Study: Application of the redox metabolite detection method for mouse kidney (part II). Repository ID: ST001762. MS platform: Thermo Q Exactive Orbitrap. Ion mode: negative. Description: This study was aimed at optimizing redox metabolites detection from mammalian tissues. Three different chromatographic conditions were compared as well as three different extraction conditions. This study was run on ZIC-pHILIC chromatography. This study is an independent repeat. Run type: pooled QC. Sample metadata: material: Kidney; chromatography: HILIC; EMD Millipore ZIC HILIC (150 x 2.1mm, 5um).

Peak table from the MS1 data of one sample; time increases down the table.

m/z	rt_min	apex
442.962	10.32	1.0e5
293.013	10.32	9.1e4
167.997	10.32	9.0e4
539.066	10.32	8.9e4
243.027	10.32	7.5e4
258.038	10.32	7.2e4
228.997	10.32	7.1e4
260.089	10.32	6.4e4
147.023	10.32	6.3e4
221.182	10.32	6.1e4
275.032	10.32	5.8e4
172.142	10.32	5.3e4
382.996	10.32	5.2e4
261.028	10.32	4.9e4
229.553	10.34	7.4e4
274.950	10.35	1.2e5
295.885	10.35	1.2e5
503.055	10.35	7.7e4
278.998	10.35	7.5e4
331.072	10.35	7.0e4
297.883	10.35	6.8e4
267.073	10.35	5.9e4
152.035	10.35	5.1e4
369.022	10.39	3.9e5
173.016	10.39	3.2e5
133.014	10.39	2.3e5
266.088	10.39	1.5e5
188.939	10.39	1.4e5
380.047	10.39	9.8e4
260.998	10.39	9.3e4
228.932	10.39	8.2e4
206.950	10.39	8.0e4
258.921	10.39	7.3e4
284.974	10.39	6.8e4
204.913	10.39	5.5e4
276.932	10.39	5.3e4
122.968	10.43	2.5e5
156.943	10.43	1.8e5
391.004	10.43	1.2e5
231.027	10.43	1.1e5
78.959	10.43	9.3e4
233.078	10.43	7.6e4
140.966	10.43	7.6e4
272.883	10.43	6.4e4
232.924	10.43	5.8e4
254.015	10.43	4.7e4
137.036	10.43	4.6e4
154.947	10.46	1.2e5
173.957	10.46	7.5e4
240.871	10.46	6.4e4
234.872	10.46	4.9e4
510.041	10.46	4.7e4
275.125	10.48	6.9e4
488.059	10.48	6.9e4
201.986	10.50	2.4e5
103.004	10.50	2.0e5
166.054	10.50	1.6e5
267.958	10.50	1.1e5
180.004	10.50	1.0e5
235.962	10.50	9.1e4
282.107	10.50	6.9e4
96.985	10.50	6.7e4
324.995	10.50	6.5e4
223.994	10.50	6.3e4
198.986	10.50	6.2e4
86.025	10.50	5.3e4
199.134	10.50	4.9e4
307.950	10.50	4.9e4
315.982	10.50	4.7e4
161.994	10.54	2.7e5
282.065	10.54	1.9e5
217.989	10.54	1.4e5
422.972	10.54	8.1e4
172.025	10.54	7.3e4
195.969	10.54	6.5e4
283.070	10.54	6.4e4
444.033	10.54	6.2e4
224.916	10.54	6.2e4
287.136	10.54	5.6e4
381.091	10.54	4.7e4
173.082	10.54	4.7e4
281.031	10.56	3.6e5
303.013	10.56	2.3e5
400.990	10.56	1.8e5
276.084	10.56	9.9e4
445.017	10.56	8.8e4
295.966	10.56	4.8e4
229.012	10.57	5.2e5
259.970	10.57	4.7e5
236.988	10.57	3.1e5
322.045	10.57	3.0e5
271.105	10.57	1.8e5
379.930	10.57	1.2e5
116.983	10.57	1.2e5
252.924	10.57	1.1e5
201.004	10.57	9.9e4
297.955	10.57	9.7e4
281.953	10.57	8.5e4
206.031	10.57	8.1e4
250.153	10.57	7.3e4
298.024	10.57	7.1e4
235.991	10.57	7.1e4
263.942	10.57	6.8e4
275.936	10.57	6.3e4
399.904	10.57	6.0e4
297.918	10.57	5.9e4
314.966	10.57	5.8e4
192.920	10.57	5.7e4
401.912	10.57	5.5e4
401.145	10.57	5.2e4
326.989	10.57	5.2e4
333.027	10.57	4.8e4
357.948	10.61	2.6e5
358.102	10.61	1.2e5
220.900	10.61	1.1e5
136.962	10.61	9.4e4
238.910	10.61	8.9e4
219.978	10.61	6.3e4
369.082	10.61	6.3e4
131.071	10.61	5.6e4
366.068	10.61	5.5e4
210.034	10.61	5.0e4
366.974	10.63	5.2e4
163.025	10.64	4.0e5
254.913	10.64	3.9e5
314.905	10.64	3.5e5
196.895	10.64	2.8e5
177.004	10.64	2.5e5
288.997	10.64	2.0e5
292.923	10.64	2.0e5
118.952	10.64	1.6e5
357.000	10.64	1.2e5
455.925	10.64	9.1e4
365.037	10.64	8.3e4
291.012	10.64	7.1e4
333.121	10.64	7.1e4
477.907	10.64	7.1e4
307.007	10.64	7.0e4
330.953	10.64	6.6e4
98.974	10.64	6.6e4
314.880	10.64	6.5e4
532.841	10.64	6.2e4
236.903	10.64	6.1e4
272.947	10.64	5.8e4
165.997	10.64	5.5e4
335.966	10.64	5.4e4
280.013	10.64	4.7e4
312.060	10.66	2.7e5
412.883	10.66	1.5e5
334.880	10.66	8.6e4
336.062	10.66	7.2e4
216.928	10.68	4.9e5
391.033	10.68	4.7e5
309.046	10.68	3.7e5
385.063	10.68	3.1e5
336.887	10.68	1.4e5
152.927	10.68	1.4e5
174.017	10.68	1.3e5
133.021	10.68	1.2e5
409.044	10.68	1.0e5
390.036	10.68	9.3e4
136.949	10.68	8.3e4
168.007	10.68	8.1e4
371.066	10.68	7.5e4
168.991	10.68	6.8e4
200.986	10.68	5.8e4
606.074	10.68	5.2e4
333.059	10.72	3.2e5
135.023	10.72	1.6e5
434.865	10.72	1.1e5
285.019	10.72	8.7e4
180.952	10.72	7.7e4
362.996	10.72	5.4e4
118.999	10.72	5.3e4
570.789	10.72	5.1e4
304.991	10.72	4.9e4
456.846	10.74	6.2e4
629.137	10.75	3.6e5
425.039	10.75	2.7e5
349.022	10.75	1.8e5
346.948	10.75	1.7e5
261.948	10.75	1.7e5
198.918	10.75	1.2e5
274.141	10.75	1.1e5
261.038	10.75	1.1e5
390.955	10.75	7.5e4
220.147	10.75	5.6e4
348.026	10.75	4.9e4
407.028	10.77	3.2e5
328.937	10.77	2.0e5
288.120	10.79	4.7e5
393.012	10.79	1.8e5
169.087	10.79	1.2e5
320.075	10.79	9.2e4
446.933	10.79	9.0e4
406.032	10.79	9.0e4
221.060	10.79	9.0e4
232.902	10.79	6.5e4
326.961	10.79	6.1e4
317.183	10.79	5.9e4
92.022	10.79	5.6e4
234.158	10.79	5.5e4
247.130	10.79	5.3e4
396.992	10.79	5.0e4
462.896	10.79	5.0e4
424.041	10.79	4.8e4
342.948	10.79	4.8e4
326.974	10.83	4.4e5
394.068	10.83	2.7e5
217.119	10.83	1.7e5
503.162	10.83	1.2e5
320.997	10.83	8.7e4
370.938	10.83	8.7e4
442.052	10.83	6.9e4
342.939	10.83	6.9e4
431.030	10.83	6.9e4
497.054	10.83	6.8e4
244.961	10.83	5.5e4
559.180	10.83	4.6e4
161.046	10.86	4.8e5
310.988	10.86	4.0e5
299.015	10.86	3.9e5
348.956	10.86	3.3e5
306.940	10.86	3.1e5
255.075	10.86	2.9e5
361.008	10.86	1.3e5
309.992	10.86	1.2e5
303.131	10.86	1.2e5
72.993	10.86	1.1e5
239.004	10.86	9.9e4
351.038	10.86	9.8e4
219.036	10.86	8.2e4
418.974	10.86	8.1e4
220.147	10.86	7.8e4
468.915	10.86	7.0e4
89.006	10.86	6.8e4
379.032	10.86	6.6e4
424.938	10.86	6.5e4
282.033	10.86	6.5e4
245.125	10.86	6.2e4
141.019	10.86	4.9e4
556.979	10.86	4.8e4
437.019	10.88	2.5e5
535.037	10.88	5.8e4
466.988	10.88	4.8e4
75.009	10.90	4.6e5
135.035	10.90	3.5e5
157.012	10.90	3.2e5
456.993	10.90	1.6e5
263.475	10.90	1.6e5
459.001	10.90	1.6e5
263.038	10.90	1.3e5
279.566	10.90	1.0e5
250.145	10.90	9.6e4
206.989	10.90	9.3e4
219.049	10.90	8.7e4
560.141	10.90	8.3e4
99.045	10.90	8.2e4
135.071	10.90	7.5e4
527.957	10.90	7.5e4
578.961	10.90	6.4e4
228.205	10.90	6.2e4
424.951	10.90	5.9e4
135.014	10.90	5.6e4
244.970	10.90	4.8e4
394.965	10.92	3.3e5
409.100	10.92	5.4e4
359.120	10.93	3.6e5
135.034	10.93	2.6e5
135.037	10.93	1.4e5
241.031	10.93	1.1e5
125.024	10.93	9.5e4
245.028	10.93	8.9e4
127.076	10.93	8.2e4
480.983	10.93	6.9e4
159.030	10.93	6.9e4
314.980	10.93	5.6e4
221.182	10.93	5.6e4
269.248	10.93	5.5e4
93.018	10.93	5.4e4
201.038	10.97	4.0e5
135.025	10.97	3.4e5
283.030	10.97	1.9e5
367.106	10.97	1.5e5
235.014	10.97	1.4e5
388.966	10.97	1.1e5
587.031	10.97	1.1e5
402.996	10.97	9.4e4
224.033	10.97	7.7e4
102.056	10.97	6.5e4
143.035	10.97	6.0e4
259.971	10.97	5.6e4
250.978	10.97	5.3e4
305.212	10.97	5.3e4
319.044	10.97	4.8e4
239.023	10.97	4.8e4
366.108	10.99	6.9e4
88.988	11.01	3.1e5
391.033	11.01	2.8e5
367.052	11.01	2.8e5
282.020	11.01	2.3e5
146.046	11.01	2.2e5
394.965	11.01	1.9e5
317.147	11.01	1.9e5
171.006	11.01	1.5e5
505.988	11.01	1.5e5
176.020	11.01	1.2e5
104.035	11.01	9.3e4
112.999	11.01	8.4e4
325.520	11.01	7.4e4
170.028	11.01	7.0e4
289.141	11.01	6.4e4
652.049	11.01	5.7e4
332.062	11.01	5.6e4
230.000	11.01	5.6e4
368.008	11.01	5.4e4
313.080	11.01	5.0e4
235.121	11.01	4.8e4
482.102	11.04	2.6e5
240.547	11.04	1.2e5
169.123	11.04	6.5e4
365.084	11.04	5.9e4
254.989	11.04	5.5e4
353.009	11.04	5.3e4
136.949	11.04	5.3e4
251.104	11.04	5.3e4
136.962	11.08	7.2e4
199.134	11.08	5.8e4
372.004	11.08	4.7e4
135.045	11.12	8.4e4
460.028	11.12	6.2e4
200.174	11.12	5.5e4
165.997	11.12	5.0e4
570.074	11.14	5.4e4
180.522	11.15	3.0e5
378.081	11.15	2.7e5
182.964	11.15	1.0e5
406.015	11.15	8.0e4
536.069	11.15	5.2e4
332.110	11.15	5.1e4
206.031	11.15	4.9e4
180.067	11.15	4.7e4
454.076	11.17	9.2e4
482.010	11.17	7.3e4
384.033	11.19	2.6e5
230.997	11.19	1.9e5
177.546	11.19	1.3e5
135.026	11.19	1.2e5
289.115	11.19	8.1e4
192.023	11.19	7.8e4
390.982	11.19	5.8e4
742.071	11.22	3.8e5
152.927	11.22	8.1e4
295.885	11.22	7.4e4
294.029	11.22	6.2e4
148.033	11.22	5.2e4
309.506	11.24	2.6e5
118.998	11.26	1.9e5
107.050	11.26	5.2e4
184.986	11.30	4.1e5
259.022	11.30	4.0e5
447.063	11.30	1.8e5
482.995	11.30	9.2e4
297.883	11.30	5.8e4
331.000	11.30	5.0e4
351.057	11.33	3.8e5
124.007	11.33	3.7e5
367.052	11.33	3.3e5
394.965	11.33	1.8e5
132.030	11.33	1.6e5
318.095	11.33	1.6e5
253.002	11.33	1.4e5
203.104	11.33	1.1e5
171.006	11.33	1.0e5
137.040	11.33	7.4e4
157.051	11.33	6.9e4
185.118	11.33	6.7e4
127.040	11.33	6.5e4
114.020	11.33	5.5e4
239.997	11.33	5.5e4
155.071	11.33	5.4e4
371.066	11.33	5.3e4
481.000	11.35	1.5e5
297.070	11.37	1.7e5
469.045	11.37	7.8e4
149.009	11.37	6.1e4
168.981	11.41	2.9e5
368.059	11.41	6.4e4
344.159	11.41	6.2e4
199.098	11.41	5.9e4
130.023	11.41	5.8e4
535.585	11.41	4.7e4
158.944	11.44	1.4e5
361.019	11.44	7.5e4
339.037	11.44	6.5e4
325.016	11.44	6.4e4
294.179	11.44	5.1e4
89.024	11.48	4.2e5
263.041	11.48	3.7e5
535.084	11.48	1.2e5
